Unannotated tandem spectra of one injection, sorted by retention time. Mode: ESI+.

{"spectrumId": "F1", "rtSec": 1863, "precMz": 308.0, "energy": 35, "masses": [154.9,168.9,181.8,248.0,248.9,266.7,270.9,272.1,272.8,280.9,286.9,289.0,289.7,290.8,307.6], "heights": [1,1,1,1,1,1,1,1,1,1,1,1,1,1,100]}

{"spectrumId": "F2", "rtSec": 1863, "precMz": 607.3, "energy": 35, "masses": [607.0], "heights": [100]}

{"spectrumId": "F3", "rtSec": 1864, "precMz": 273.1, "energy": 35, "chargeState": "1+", "masses": [272.7], "heights": [100]}

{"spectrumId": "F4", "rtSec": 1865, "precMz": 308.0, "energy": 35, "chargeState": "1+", "masses": [307.7], "heights": [100]}

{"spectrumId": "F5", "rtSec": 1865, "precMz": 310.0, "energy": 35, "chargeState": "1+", "masses": [115.0,144.9,150.9,214.9,249.0,250.0,263.8,266.2,268.7,274.0,278.9,281.7,282.9,291.2,291.9,292.8,302.7,309.6], "heights": [1,1,1,1,1,1,1,1,1,1,1,1,1,1,1,1,1,100]}

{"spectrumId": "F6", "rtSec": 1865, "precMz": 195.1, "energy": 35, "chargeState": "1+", "masses": [176.8,194.7], "heights": [1,100]}

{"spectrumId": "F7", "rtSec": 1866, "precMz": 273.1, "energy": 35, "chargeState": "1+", "masses": [272.7], "heights": [100]}

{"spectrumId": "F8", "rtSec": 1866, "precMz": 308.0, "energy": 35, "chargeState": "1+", "masses": [159.8,162.9,223.8,248.9,249.9,262.9,269.8,279.8,284.8,289.8,290.7,299.0,307.6], "heights": [1,1,1,1,1,1,1,1,1,1,1,1,100]}

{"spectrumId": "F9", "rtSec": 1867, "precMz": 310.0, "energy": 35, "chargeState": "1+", "masses": [156.0,179.9,181.8,185.9,212.8,217.9,250.1,250.9,263.8,264.8,267.7,268.8,281.8,282.8,291.2,291.9,293.0,294.8,298.2,301.0,309.6], "heights": [1,1,1,1,1,1,1,1,1,1,1,1,1,1,1,1,1,1,1,1,100]}

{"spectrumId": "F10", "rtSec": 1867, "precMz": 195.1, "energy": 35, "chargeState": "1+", "masses": [152.8,194.7], "heights": [1,100]}

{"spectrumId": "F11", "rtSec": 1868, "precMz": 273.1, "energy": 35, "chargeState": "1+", "masses": [272.8], "heights": [100]}

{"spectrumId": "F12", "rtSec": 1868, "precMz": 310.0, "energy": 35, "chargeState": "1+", "masses": [171.0,190.8,237.0,250.0,250.8,264.8,268.8,281.9,289.0,289.9,291.8,292.8,299.7,309.6], "heights": [1,1,1,1,1,1,1,1,1,1,1,1,1,100]}

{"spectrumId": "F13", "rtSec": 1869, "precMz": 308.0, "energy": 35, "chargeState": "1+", "masses": [307.7], "heights": [100]}

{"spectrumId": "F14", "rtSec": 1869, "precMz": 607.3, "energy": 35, "masses": [607.0], "heights": [100]}

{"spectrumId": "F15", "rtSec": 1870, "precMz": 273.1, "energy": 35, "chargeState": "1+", "masses": [272.8], "heights": [100]}

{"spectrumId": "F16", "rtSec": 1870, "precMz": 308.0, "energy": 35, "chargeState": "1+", "masses": [93.9,95.0,122.9,196.8,204.0,212.8,234.8,248.1,249.1,250.0,272.7,279.7,281.8,290.0,290.8,307.6], "heights": [1,1,1,1,1,1,1,1,1,1,1,1,1,1,1,100]}

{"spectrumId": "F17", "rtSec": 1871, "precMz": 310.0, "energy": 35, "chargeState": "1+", "masses": [167.8,171.1,193.9,211.9,245.8,251.8,264.9,265.7,267.7,268.9,269.9,274.9,281.9,283.9,291.1,292.0,293.0,300.7,309.7], "heights": [1,1,1,1,1,1,1,1,1,1,1,1,1,1,1,1,1,1,100]}

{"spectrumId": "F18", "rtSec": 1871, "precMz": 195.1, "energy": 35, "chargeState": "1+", "masses": [108.9,152.8,176.9,194.7], "heights": [1,1,1,100]}

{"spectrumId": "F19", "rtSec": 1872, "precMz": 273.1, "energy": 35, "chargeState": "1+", "masses": [272.8], "heights": [100]}

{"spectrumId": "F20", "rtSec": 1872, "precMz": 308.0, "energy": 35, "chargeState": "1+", "masses": [130.9,169.9,181.9,194.9,195.9,233.9,235.1,244.8,249.0,259.2,263.8,271.8,279.7,287.8,289.9,290.8,296.0,297.7,307.6], "heights": [1,1,1,1,1,1,1,1,1,1,1,1,1,1,1,1,1,1,100]}

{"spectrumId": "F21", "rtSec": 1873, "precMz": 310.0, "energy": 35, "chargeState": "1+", "masses": [309.7], "heights": [100]}

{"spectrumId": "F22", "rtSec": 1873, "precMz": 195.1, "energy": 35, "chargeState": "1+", "masses": [174.1,177.0,194.7], "heights": [1,1,100]}

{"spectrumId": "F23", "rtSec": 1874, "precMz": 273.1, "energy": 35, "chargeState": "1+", "masses": [272.8], "heights": [100]}

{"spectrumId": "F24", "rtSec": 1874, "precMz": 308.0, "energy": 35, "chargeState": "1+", "masses": [307.7], "heights": [100]}

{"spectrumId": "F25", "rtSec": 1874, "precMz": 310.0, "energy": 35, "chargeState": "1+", "masses": [165.9,181.9,187.9,241.9,244.1,245.8,246.8,248.2,249.8,253.9,254.8,264.9,274.0,278.7,281.8,289.1,289.8,291.8,292.9,298.1,300.9,307.9,309.6], "heights": [1,1,1,1,1,1,1,1,1,1,1,1,1,1,1,1,1,1,1,1,1,1,100]}

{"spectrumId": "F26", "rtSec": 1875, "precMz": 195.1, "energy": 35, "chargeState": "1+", "masses": [134.9,159.0,194.7], "heights": [1,1,100]}

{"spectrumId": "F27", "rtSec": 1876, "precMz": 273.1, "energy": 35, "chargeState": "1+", "masses": [272.8], "heights": [100]}

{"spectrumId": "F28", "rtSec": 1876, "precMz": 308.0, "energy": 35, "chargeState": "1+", "masses": [142.8,168.9,181.9,194.8,224.9,226.8,230.9,245.0,247.8,261.8,262.7,274.0,290.1,290.9,297.9,307.6], "heights": [1,1,1,1,1,1,1,1,1,1,1,1,1,1,1,100]}

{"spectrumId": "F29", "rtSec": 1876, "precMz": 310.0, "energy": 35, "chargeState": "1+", "masses": [123.9,140.9,159.9,193.9,234.9,252.1,263.9,267.7,273.7,274.9,281.7,291.9,292.8,300.4], "heights": [11,3,3,5,5,2,4,57,11,4,7,100,21,7]}

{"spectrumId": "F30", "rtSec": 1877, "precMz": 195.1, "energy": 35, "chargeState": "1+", "masses": [194.8], "heights": [100]}

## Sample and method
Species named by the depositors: Solanum lycopersicum
Instrument: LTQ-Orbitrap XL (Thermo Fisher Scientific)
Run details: tissue: fruit; dev stage: stage 3 fruit; ecotype: Micro-Tom
Dataset: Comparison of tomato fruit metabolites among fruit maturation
